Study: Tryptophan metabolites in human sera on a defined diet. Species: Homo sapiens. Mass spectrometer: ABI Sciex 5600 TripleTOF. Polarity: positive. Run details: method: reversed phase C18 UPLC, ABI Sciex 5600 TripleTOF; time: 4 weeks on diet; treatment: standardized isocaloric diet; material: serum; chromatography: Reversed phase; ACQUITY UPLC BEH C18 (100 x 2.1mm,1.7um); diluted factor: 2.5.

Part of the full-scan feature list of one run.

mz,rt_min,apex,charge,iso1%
69.049,12.69,2.4e2,-,-
371.361,12.69,2.3e2,-,-
84.003,12.69,1.6e2,-,-
291.227,12.69,1.6e2,-,-
91.061,12.69,1.3e2,-,-
153.106,12.69,1.3e2,-,-
97.961,12.73,1.2e2,-,-
80.055,12.77,4.8e2,-,-
297.241,12.77,2.6e2,-,-
214.203,12.77,1.4e2,-,-
123.110,12.77,1.2e2,-,-
53.847,12.77,1.0e2,-,-
164.160,12.77,9.3e1,-,-
309.165,12.80,5.0e2,-,-
136.125,12.80,2.5e2,-,-
199.116,12.80,2.0e2,-,-
241.206,12.84,5.6e2,-,-
53.016,12.84,4.7e2,-,-
108.090,12.84,4.0e2,-,-
247.195,12.84,1.5e2,-,-
252.261,12.88,7.6e2,-,-
456.409,12.88,5.3e2,-,-
280.296,12.88,5.2e2,-,-
439.381,12.88,4.7e2,-,-
315.309,12.88,4.1e2,-,-
409.270,12.88,3.7e2,-,-
367.254,12.88,3.7e2,-,-
483.415,12.88,2.6e2,-,-
490.359,12.88,2.5e2,-,-
341.265,12.88,2.5e2,-,-
332.258,12.92,5.7e2,-,-
353.273,12.92,2.8e2,-,-
329.212,12.92,2.5e2,-,-
374.306,12.92,2.4e2,-,-
415.320,12.92,2.0e2,-,-
263.192,12.92,1.7e2,-,-
470.349,12.92,1.2e2,-,-
267.152,12.92,1.2e2,-,-
269.206,12.96,5.0e2,-,-
367.383,12.96,4.9e2,-,-
126.972,12.96,2.9e2,-,-
67.033,13.00,6.4e2,-,-
209.212,13.00,5.7e2,-,-
195.158,13.00,5.1e2,-,-
163.127,13.00,4.7e2,-,-
351.223,13.00,3.1e2,-,-
130.062,13.00,2.1e2,-,-
229.169,13.03,6.3e2,-,-
361.207,13.03,5.2e2,-,-
477.356,13.03,4.8e2,-,-
323.220,13.03,2.3e2,-,-
239.227,13.03,1.9e2,-,-
221.213,13.03,1.7e2,-,-
245.106,13.03,1.6e2,-,-
366.340,13.03,9.7e1,-,-
268.258,13.07,5.0e2,-,-
393.258,13.07,2.9e2,-,-
251.154,13.07,1.9e2,-,-
307.260,13.07,1.7e2,-,-
172.151,13.07,1.7e2,-,-
291.189,13.11,6.2e2,-,-
290.242,13.11,5.8e2,-,-
404.322,13.11,3.6e2,-,-
305.193,13.11,3.6e2,-,-
251.226,13.11,2.4e2,-,-
279.126,13.11,2.4e2,-,-
323.185,13.11,2.0e2,-,-
234.117,13.11,1.8e2,-,-
420.303,13.11,1.4e2,-,-
336.166,13.11,1.4e2,-,-
266.206,13.11,1.4e2,-,-
123.092,13.11,1.4e2,-,-
123.128,13.11,9.9e1,-,-
478.385,13.15,6.7e2,-,-
254.276,13.15,6.5e2,-,-
447.832,13.15,2.9e2,-,-
343.327,13.15,2.7e2,2,45
153.142,13.15,2.7e2,-,-
436.335,13.15,2.3e2,-,-
466.867,13.15,2.3e2,-,-
135.129,13.15,2.0e2,-,-
345.247,13.15,1.7e2,-,-
378.311,13.15,1.3e2,-,-
279.225,13.19,5.5e2,-,-
277.211,13.19,5.1e2,-,-
285.237,13.19,4.6e2,-,-
219.197,13.19,4.5e2,-,-
317.210,13.19,3.7e2,-,-
339.200,13.19,3.6e2,-,-
471.364,13.19,3.5e2,-,-
255.186,13.19,3.5e2,-,-
411.295,13.19,3.4e2,-,-
337.206,13.19,3.3e2,-,-
150.142,13.19,3.2e2,-,-
111.126,13.19,3.2e2,-,-
184.092,13.19,3.0e2,-,-
95.093,13.19,2.8e2,-,-
121.111,13.19,2.7e2,-,-
400.819,13.19,2.7e2,-,-
375.263,13.19,2.7e2,-,-
237.210,13.19,2.5e2,-,-
239.116,13.19,2.3e2,-,-
297.276,13.19,2.3e2,-,-
295.186,13.19,2.1e2,-,-
220.204,13.19,1.9e2,-,-
155.121,13.19,1.5e2,-,-
289.211,13.19,1.2e2,-,-
249.213,13.23,7.6e2,-,-
362.310,13.23,7.4e2,-,-
359.266,13.23,7.3e2,-,-
423.287,13.23,6.1e2,-,-
309.240,13.23,5.3e2,-,-
213.171,13.23,4.3e2,-,-
322.313,13.23,4.2e2,-,-
267.225,13.23,3.4e2,-,-
236.193,13.23,3.2e2,-,-
363.222,13.23,3.1e2,-,-
444.853,13.23,3.1e2,-,-
409.305,13.23,3.0e2,-,-
265.209,13.23,2.9e2,-,-
367.291,13.23,2.4e2,-,-
369.233,13.23,2.3e2,-,-
253.170,13.23,2.3e2,-,-
371.282,13.23,2.1e2,-,-
225.208,13.23,1.9e2,-,-
321.242,13.23,1.9e2,-,-
301.177,13.23,1.5e2,-,-
455.321,13.23,1.5e2,-,-
389.275,13.23,1.5e2,-,-
163.164,13.23,1.3e2,-,-
305.247,13.23,1.2e2,-,-
311.181,13.23,1.2e2,-,-
341.274,13.26,2.7e2,-,-
291.230,13.26,1.7e2,-,-
313.185,13.30,3.0e2,-,-
403.827,13.30,1.6e2,-,-
412.822,13.30,1.5e2,-,-
125.107,13.34,6.4e2,-,-
221.177,13.34,5.1e2,-,-
243.237,13.34,4.6e2,-,-
255.225,13.34,3.7e2,-,-
340.323,13.34,3.4e2,-,-
365.236,13.34,3.0e2,-,-
373.209,13.34,2.7e2,-,-
485.444,13.34,2.7e2,-,-
384.360,13.34,2.7e2,-,-
409.268,13.34,1.3e2,-,-
253.244,13.34,1.2e2,-,-
383.351,13.38,4.5e2,-,-
487.880,13.38,3.9e2,-,-
307.224,13.38,3.9e2,-,-
385.358,13.38,3.3e2,-,-
263.228,13.38,3.3e2,-,-
435.251,13.38,2.9e2,-,-
451.427,13.38,2.1e2,-,-
393.308,13.38,1.9e2,-,-
433.419,13.38,1.6e2,-,-
420.807,13.38,1.2e2,-,-
495.894,13.42,6.7e2,-,-
419.364,13.42,6.7e2,-,-
298.309,13.42,4.1e2,-,-
255.260,13.42,4.0e2,-,-
375.258,13.42,3.7e2,-,-
463.394,13.42,3.4e2,-,-
303.231,13.42,3.4e2,-,-
299.328,13.42,3.3e2,-,-
349.226,13.42,3.3e2,-,-
363.258,13.42,3.2e2,-,-
462.885,13.42,2.7e2,-,-
300.180,13.42,2.7e2,-,-
377.274,13.42,2.5e2,-,-
371.360,13.42,2.4e2,-,-
297.240,13.42,2.2e2,-,-
373.243,13.42,2.0e2,-,-
414.281,13.42,1.8e2,-,-
447.401,13.46,6.9e2,1,31
441.351,13.46,6.2e2,-,-
477.413,13.46,4.5e2,-,-
469.422,13.46,4.0e2,-,-
455.428,13.46,3.9e2,-,-
323.258,13.46,3.2e2,-,-
399.816,13.46,2.5e2,-,-
365.273,13.46,2.2e2,-,-
368.233,13.46,1.9e2,-,-
361.278,13.46,1.8e2,-,-
291.226,13.46,1.7e2,-,-
305.245,13.46,1.7e2,-,-
402.315,13.46,1.7e2,-,-
437.303,13.49,6.7e2,-,-
415.320,13.49,6.7e2,-,-
377.299,13.49,5.5e2,-,-
407.828,13.49,5.2e2,2,66
433.323,13.49,4.5e2,-,-
355.289,13.49,3.6e2,-,-
367.343,13.49,3.1e2,-,-
493.369,13.49,3.1e2,-,-
251.228,13.49,2.9e2,-,-
276.264,13.49,2.8e2,-,-
460.344,13.49,2.7e2,-,-
447.326,13.49,2.7e2,-,-
